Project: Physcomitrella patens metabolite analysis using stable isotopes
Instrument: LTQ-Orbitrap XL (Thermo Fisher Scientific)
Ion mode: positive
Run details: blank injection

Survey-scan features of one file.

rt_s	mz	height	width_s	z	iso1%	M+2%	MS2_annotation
612	172.170	2.1e4	379	-	-	-
612	219.949	1.5e4	189	-	-	-
615	153.127	4.8e4	255	-	-	-
615	283.263	1.8e4	702	-	-	-
615	143.143	1.5e4	81	-	-	-
620	195.088	1.7e5	134	-	-	-
622	171.149	1.0e5	29	-	-	-
670	141.959	2.6e5	26	-	-	-
670	171.149	1.0e5	55	-	-	-
672	163.133	4.2e4	335	-	-	-
678	149.045	6.1e4	142	-	-	-
688	141.959	2.5e5	24	-	-	-
693	191.954	3.3e4	129	-	-	-
720	182.985	2.5e5	200	-	-	-
751	195.088	1.7e5	146	-	-	-
764	232.980	3.2e5	306	1	6	3
764	233.980	1.7e4	264	-	-	-
767	141.959	1.7e5	13	-	-	-
772	141.959	1.8e5	10	-	-	-
777	110.020	3.2e4	63	-	-	-
785	391.151	2.1e4	128	1	12	-
785	268.061	1.9e4	267	-	-	-
796	116.053	1.5e4	160	-	-	-
798	182.985	2.7e5	92	-	-	-
798	141.959	1.5e5	26	-	-	-
801	328.093	1.5e4	84	-	-	-
814	196.154	1.2e5	13	1	7	-
814	151.097	3.9e4	13	-	-	-
814	168.123	2.2e4	13	-	-	-
822	135.102	2.7e4	13	-	-	-
832	230.985	2.2e4	288	-	-	-
837	199.975	2.4e4	886	-	-	-
840	250.051	4.4e4	272	-	-	-
871	171.149	1.1e5	131	-	-	-
879	182.985	2.2e5	37	-	-	-
879	141.959	1.1e5	10	-	-	-
903	195.088	1.6e5	24	-	-	-
910	195.123	6.9e4	16	1	11	-
913	240.181	1.3e5	16	1	11	-
913	158.003	6.8e4	23	-	-	-
913	212.149	2.0e4	16	-	-	-
916	141.959	1.0e5	21	-	-	-
918	182.985	2.0e5	112	-	-	-
929	254.160	1.4e4	34	-	-	-
939	339.312	1.8e4	16	1	19	-
939	170.160	1.6e4	21	2	23	-
942	223.064	2.3e5	10	1	6	10
942	149.045	9.6e4	10	1	5	6
942	224.063	3.5e4	10	-	-	-
942	306.999	2.9e4	13	-	-	-
942	190.071	2.9e4	10	-	-	-
942	209.048	1.6e4	10	-	-	-
942	167.055	1.6e4	13	-	-	-
947	171.149	1.2e5	37	-	-	-
947	163.133	4.3e4	115	-	-	-
955	186.956	1.2e5	180	-	-	-
955	158.961	6.0e4	123	1	4	-
955	227.983	3.0e4	755	1	6	-
970	158.003	8.0e4	65	-	-	-
976	195.088	1.7e5	81	-	-	-
978	171.149	1.3e5	47	-	-	-
991	284.207	9.0e4	16	1	12	-
991	239.149	4.6e4	16	1	12	-
991	256.175	3.6e4	16	1	11	-
1002	195.088	1.7e5	42	-	-	-
1002	158.003	8.4e4	23	-	-	-
1002	210.170	2.5e4	13	-	-	-
1002	298.186	2.1e4	21	-	-	-
1007	171.149	1.2e5	24	-	-	-
1028	163.133	4.3e4	44	-	-	-
1030	182.985	1.8e5	18	-	-	-
1030	122.964	1.4e4	456	-	-	-
1033	149.045	1.7e5	8	1	5	9
1035	223.063	6.9e5	10	1	6	10
1035	224.063	9.7e4	10	-	-	-
1035	190.071	7.3e4	10	1	4	8
1035	209.048	5.8e4	13	-	-	-
1035	306.999	5.3e4	15	1	9	5
1035	167.055	3.8e4	10	-	-	-
1035	297.082	3.4e4	10	-	-	-
1035	386.015	3.0e4	10	-	-	-
1035	302.020	2.1e4	15	-	-	-
1035	150.044	2.1e4	10	-	-	-
1035	357.061	1.8e4	10	-	-	-
1035	324.069	1.8e4	15	-	-	-
1035	265.972	1.6e4	15	-	-	-
1035	315.093	1.6e4	8	-	-	-
1035	241.074	1.6e4	8	-	-	-
1041	373.296	1.6e4	13	-	-	-
1046	141.959	8.7e4	21	-	-	-
1053	135.102	7.7e4	18	-	-	-
1053	300.202	5.9e4	13	1	13	-
1053	328.233	5.5e4	13	1	13	-
1053	283.175	3.2e4	13	1	11	-
1056	195.088	1.7e5	21	-	-	-
1056	171.149	1.4e5	31	-	-	-
1056	187.152	1.4e4	15	2	27	-
1059	158.961	6.7e4	106	1	2	-
1059	199.988	2.8e4	570	-	-	-
1061	135.102	4.2e5	8	1	7	-
1061	180.159	1.1e5	10	1	9	-
1064	152.128	5.4e4	10	1	5	-
1064	117.091	1.5e4	13	-	-	-
1064	316.212	1.5e4	13	-	-	-
1066	163.133	4.2e4	28	-	-	-
1071	342.212	1.9e4	18	1	16	-
1074	227.175	1.4e4	36	1	17	-
1076	195.088	1.8e5	28	-	-	-
1076	171.149	1.4e5	65	-	-	-
1076	110.020	5.8e4	302	-	-	-
1076	272.233	1.4e4	33	1	19	-
1079	141.959	7.7e4	21	-	-	-
1092	158.003	9.5e4	101	-	-	-
1105	344.228	1.1e5	13	1	13	-
1105	141.959	7.3e4	23	-	-	-
1105	110.020	6.0e4	26	-	-	-
1105	372.259	4.7e4	13	1	17	-
1105	327.201	3.1e4	13	1	19	-
1126	195.088	1.8e5	16	-	-	-
1126	113.964	3.2e4	506	-	-	-
1126	358.207	2.3e4	13	1	18	-
1126	386.239	1.6e4	16	-	-	-
1128	110.020	6.0e4	218	-	-	-
1131	141.959	7.3e4	26	-	-	-
1133	195.088	1.6e5	18	-	-	-
1133	182.985	1.5e5	52	-	-	-
1133	186.956	1.0e5	296	-	-	-
1144	158.003	7.8e4	55	-	-	-
1144	141.959	6.6e4	44	1	4	-
1149	388.254	9.6e4	13	1	18	-
1149	416.286	6.9e4	13	1	20	-
1149	114.091	4.4e4	13	-	-	-
1149	371.228	2.4e4	10	1	19	-
1149	316.212	1.8e4	21	-	-	-
1151	130.159	6.2e4	21	-	-	-
1159	224.186	6.9e4	11	1	9	-
1159	179.128	2.6e4	11	-	-	-
1165	149.045	8.2e4	247	1	4	-
1167	130.159	6.1e4	94	1	10	-
1167	224.063	2.1e4	18	-	-	-
1170	430.265	2.8e4	11	1	15	-
1170	402.233	1.7e4	11	-	-	-
1186	460.312	1.0e5	10	1	24	-
1186	432.280	9.0e4	10	1	21	-
1186	415.254	2.2e4	13	-	-	-
1191	154.119	4.8e4	161	-	-	-
1193	195.088	1.6e5	78	-	-	-
1193	262.172	3.2e4	169	-	-	-
1204	182.985	1.3e5	78	-	-	-
1206	474.291	2.6e4	13	-	-	-
1206	446.260	1.5e4	13	-	-	-
1209	158.003	7.5e4	23	-	-	-
1212	171.149	1.2e5	41	-	-	-
1219	504.338	1.0e5	10	1	25	-
1219	476.307	9.8e4	10	1	19	-
1219	459.280	2.2e4	10	-	-	-
1222	238.201	1.0e5	31	1	12	-
1224	193.143	3.5e4	34	1	10	-
1235	268.212	3.3e4	11	-	-	-
1240	158.003	8.2e4	26	-	-	-
1240	518.317	2.3e4	13	-	-	-
1240	490.286	1.7e4	10	-	-	-
1248	520.333	8.9e4	10	1	25	-
1248	548.364	7.8e4	10	1	28	-
1248	503.306	2.3e4	10	-	-	-
1258	195.088	1.5e5	65	-	-	-
1269	562.343	1.6e4	13	-	-	-
1274	564.359	8.2e4	10	1	26	-
1274	592.390	6.7e4	10	1	22	-
1274	547.333	2.2e4	10	-	-	-
1277	171.149	1.1e5	13	-	-	-
1279	129.127	2.1e4	13	-	-	-
1282	111.117	9.8e4	8	-	-	-
1284	147.138	3.5e4	13	-	-	-
1287	129.127	2.2e5	10	1	9	-
1287	111.117	2.2e5	10	1	9	-
1289	312.238	1.5e4	10	-	-	-
1292	287.233	3.9e4	16	1	15	-
1297	608.385	4.8e4	10	1	22	-
1297	636.417	2.6e4	8	1	25	-
1300	195.088	1.5e5	23	-	-	-
1308	171.149	1.2e5	65	-	-	-
1313	233.186	4.5e4	10	-	-	-
1313	188.128	3.8e4	10	-	-	-
1318	158.003	8.2e4	98	-	-	-
1321	652.411	1.6e4	10	-	-	-
1326	195.088	1.5e5	15	-	-	-
1326	318.191	3.3e4	72	1	17	-
1339	195.088	1.5e5	13	-	-	-
1354	195.088	1.5e5	21	-	-	-
1354	158.003	8.6e4	31	-	-	-
1354	110.020	5.6e4	78	-	-	-
1354	158.961	5.5e4	218	-	-	-
1354	199.029	2.4e4	1003	-	-	-
1357	129.127	3.0e4	13	-	-	-
1367	171.149	1.2e5	77	-	-	-
1367	158.961	5.2e4	257	-	-	-
1377	195.149	1.4e4	10	-	-	-
1380	306.191	4.9e4	126	1	16	-
1401	195.088	1.5e5	67	-	-	-
1401	182.985	1.1e5	36	-	-	-
1401	141.959	5.1e4	634	1	4	-
1424	158.003	8.3e4	59	-	-	-
1426	182.985	9.9e4	10	-	-	-
1426	186.956	8.8e4	108	-	-	-
1426	217.191	7.3e4	18	1	12	-
1426	172.133	6.6e4	18	1	11	-	C9H18NO2+
1426	430.244	2.5e4	13	1	19	-
1444	182.985	9.2e4	15	-	-	-
1444	296.243	4.2e4	26	1	17	-
1444	251.185	4.0e4	28	1	12	-
1447	158.003	8.5e4	51	-	-	-
1450	195.088	1.4e5	31	-	-	-
1452	182.985	9.4e4	13	-	-	-
1455	171.149	1.1e5	23	-	-	-
1473	110.020	5.9e4	108	-	-	-
1475	171.149	1.2e5	33	-	-	-
1480	195.088	1.4e5	77	-	-	-
1483	119.107	2.6e4	712	-	-	-
1485	182.985	1.0e5	51	-	-	-
1488	173.030	1.6e4	1041	-	-	-
1488	380.228	1.6e4	349	1	22	-
1506	352.233	4.5e4	390	1	21	-
1511	294.191	4.7e4	193	1	13	-
1529	145.122	2.7e4	13	-	-	-
1529	127.112	2.1e4	13	-	-	-
1534	171.149	1.1e5	38	-	-	-
1534	110.020	5.8e4	622	-	-	-
1550	195.088	1.4e5	54	-	-	-
1550	182.985	1.0e5	54	-	-	-
1550	154.990	2.2e4	1744	-	-	-
1550	300.181	1.4e4	122	1	21	-
1555	368.228	1.6e4	242	-	-	-
1560	246.170	1.6e4	196	-	-	-
1562	186.956	8.4e4	257	-	-	-
1575	171.149	1.1e5	36	-	-	-
1583	163.133	3.7e5	15	1	9	-
1583	208.191	9.4e4	15	1	12	-
1583	107.070	3.1e4	15	-	-	-
1583	180.159	2.2e4	15	-	-	-
1608	195.088	1.2e5	249	-	-	-
1608	309.227	1.8e4	23	-	-	-
1613	182.985	1.0e5	55	-	-	-
1613	294.264	3.8e4	272	-	-	-
1613	302.196	3.8e4	81	1	13	-
1613	280.212	2.1e4	25	1	12	-
1613	410.275	1.6e4	185	1	19	-
1616	354.285	3.3e4	30	1	17	-
1616	102.128	2.0e4	13	-	-	-
1616	167.013	1.5e4	1155	-	-	-
1619	154.119	5.6e4	37	1	4	-
1619	262.172	3.1e4	37	-	-	-
1619	235.153	1.7e4	15	-	-	-
1619	426.270	1.4e4	239	-	-	-
1624	252.210	2.0e4	7	1	30	-
1626	362.217	2.6e4	570	-	-	-
1626	252.222	2.2e4	14	-	-	-
1628	252.217	2.0e6	12	1	13	1
1628	207.159	4.7e5	12	1	10	-
1628	224.186	1.5e5	12	1	10	-
1628	280.248	3.9e4	14	1	12	-
1628	151.096	2.0e4	12	-	-	-
1631	274.201	3.7e4	101	-	-	-
1633	304.175	1.7e4	160	1	15	-
1633	366.249	1.5e4	155	-	-	-
1641	436.309	1.9e4	89	1	23	-
1648	332.207	2.7e4	634	-	-	-
1653	288.181	2.6e4	477	-	-	-
1659	290.196	5.9e4	183	1	16	-
1666	182.985	8.9e4	26	-	-	-
1666	296.243	2.5e4	21	1	17	-
1669	251.185	1.4e4	26	-	-	-
1682	304.212	1.9e4	191	-	-	-
1684	280.227	5.3e4	10	-	-	-
1689	219.174	2.0e4	13	-	-	-
1689	272.186	1.7e4	171	1	20	-
1722	294.243	2.5e4	8	-	-	-
1725	438.270	1.7e4	229	-	-	-
1733	308.222	1.6e4	10	-	-	-
1735	422.275	1.8e4	506	-	-	-
1735	274.165	1.6e4	84	-	-	-
1738	154.119	3.8e4	18	-	-	-
1738	434.293	2.6e4	216	-	-	-
1738	262.172	1.9e4	25	-	-	-
1738	372.274	1.5e4	630	-	-	-
1738	235.153	1.5e4	13	-	-	-
1740	364.233	3.7e4	305	1	21	-
1740	378.249	1.6e4	351	-	-	-
1740	390.285	1.5e4	642	-	-	-
1750	404.264	3.7e4	515	-	-	-
1750	348.238	3.1e4	240	-	-	-
1753	318.228	6.1e4	127	-	-	-
1758	230.175	2.0e4	13	-	-	-
1771	182.985	1.1e5	104	1	5	-
1771	171.149	1.1e5	294	-	-	-
1771	129.127	1.7e4	15	-	-	-
1773	102.091	6.5e4	227	1	8	-
1773	232.980	3.9e4	20	-	-	-
1773	348.202	1.9e4	308	-	-	-
1773	224.186	1.8e4	12	-	-	-
1773	320.207	1.7e4	529	-	-	-
1773	111.117	1.7e4	12	-	-	-
1773	135.102	1.6e4	20	-	-	-
1773	362.254	1.5e4	239	-	-	-
1776	370.306	1.5e5	13	-	-	-
1776	325.249	1.1e5	13	1	20	-
1783	264.232	4.4e5	10	1	18	-
1783	219.174	4.8e4	10	-	-	-
1786	308.258	6.3e4	10	-	-	-
1786	306.243	1.8e4	8	-	-	-
1804	200.165	1.9e4	18	-	-	-
1809	182.985	8.8e4	610	1	7	-
1809	406.280	2.0e4	479	-	-	-
1809	216.196	1.4e4	10	-	-	-
1811	376.233	2.3e4	657	-	-	-
1821	338.254	1.6e4	31	1	18	-
1829	336.253	3.4e4	10	-	-	-
1832	447.249	2.4e4	10	-	-	-
1832	402.191	2.1e4	10	-	-	-
1834	223.064	3.4e5	557	-	-	-
1834	225.061	3.5e4	557	-	-	-
1837	224.063	5.0e4	555	-	-	-
1839	360.238	2.2e4	839	-	-	-
1847	314.211	2.7e4	10	-	-	-
1860	224.067	2.5e4	339	-	-	-
1865	290.248	3.2e4	10	-	-	-
1873	219.195	4.1e4	13	-	-	-
1873	145.122	3.7e4	13	-	-	-
1875	420.259	2.8e4	578	1	23	-
1875	336.238	1.8e4	296	-	-	-
1878	334.222	5.4e4	236	1	16	-
1891	292.263	1.5e4	8	-	-	-
1896	244.191	3.2e5	13	1	14	-
1896	289.249	6.4e4	13	1	15	-
1896	226.180	6.2e4	13	1	12	-
1914	334.274	2.2e4	10	-	-	-
1916	445.317	4.6e4	10	-	-	-
1945	161.154	2.0e4	15	-	-	-
1950	287.141	2.1e4	23	1	16	-
1957	232.191	3.9e4	10	-	-	-
1963	445.317	2.1e4	10	-	-	-
1965	346.222	4.3e4	152	-	-	-
1968	232.980	1.7e4	15	-	-	-
1973	214.180	2.5e4	18	1	16	-
1973	343.295	1.7e4	10	-	-	-
1973	376.269	1.5e4	242	1	23	-
1978	288.217	1.6e4	39	-	-	-
1983	334.274	2.7e4	10	-	-	-
1988	258.206	2.1e4	39	-	-	-
2009	390.249	2.6e4	825	-	-	-
2011	392.264	3.3e4	532	-	-	-
2035	424.254	1.4e4	70	-	-	-
2037	350.217	5.5e4	49	1	18	-
2040	271.146	2.6e4	18	1	26	-
2045	332.243	1.5e4	237	-	-	-
2048	214.253	1.7e4	10	-	-	-
2076	228.269	1.6e4	10	-	-	-
2076	232.980	1.5e4	16	-	-	-
2081	316.248	2.9e4	46	1	20	-
2081	448.291	2.5e4	882	-	-	-
2081	466.301	2.0e4	219	1	23	-
2081	420.314	1.5e4	331	1	23	-
2084	408.259	3.6e4	111	1	20	-
2084	402.249	1.7e4	473	1	26	-
2094	388.269	2.0e4	745	-	-	-
2117	330.228	2.3e4	141	-	-	-
2125	316.212	2.4e4	334	-	-	-
2133	432.238	1.5e4	10	-	-	-
2138	228.196	1.2e6	23	1	13	1
2138	211.169	2.7e4	20	1	17	-
2138	250.178	1.8e4	20	-	-	-
2140	273.254	3.3e5	20	1	17	1
2158	304.248	1.7e4	31	-	-	-
2171	315.093	3.2e4	398	-	-	-
2184	348.326	3.2e4	10	-	-	-
2186	255.159	2.5e4	26	-	-	-
2222	432.238	7.9e5	14	1	27	3
2222	387.180	5.7e5	12	1	25	3
2222	404.207	4.3e5	12	1	24	-
2222	790.380	6.7e4	10	1	48	-
2222	418.222	4.6e4	14	1	28	-
2222	409.162	2.8e4	12	1	23	-
2222	241.567	2.6e4	12	-	-	-
2222	474.249	2.5e4	14	1	24	-
2222	285.133	2.3e4	12	-	-	-
2222	165.076	1.8e4	12	-	-	-
2222	267.123	1.8e4	14	-	-	-
2231	294.264	1.5e6	22	1	16	1
2234	249.206	1.6e6	22	1	14	1
2234	266.233	4.1e5	22	1	13	1
2234	271.188	1.3e5	22	1	16	-
2234	173.154	7.7e4	22	1	9	-
2234	280.248	6.4e4	22	1	17	-
2234	158.154	3.3e4	17	-	-	-
2234	294.271	1.4e4	26	-	-	-
2236	249.202	2.1e4	17	-	-	-
2276	387.180	1.9e4	13	-	-	-
2294	242.211	1.7e4	20	-	-	-
2307	172.170	2.7e4	18	-	-	-
2315	357.217	2.0e4	10	-	-	-
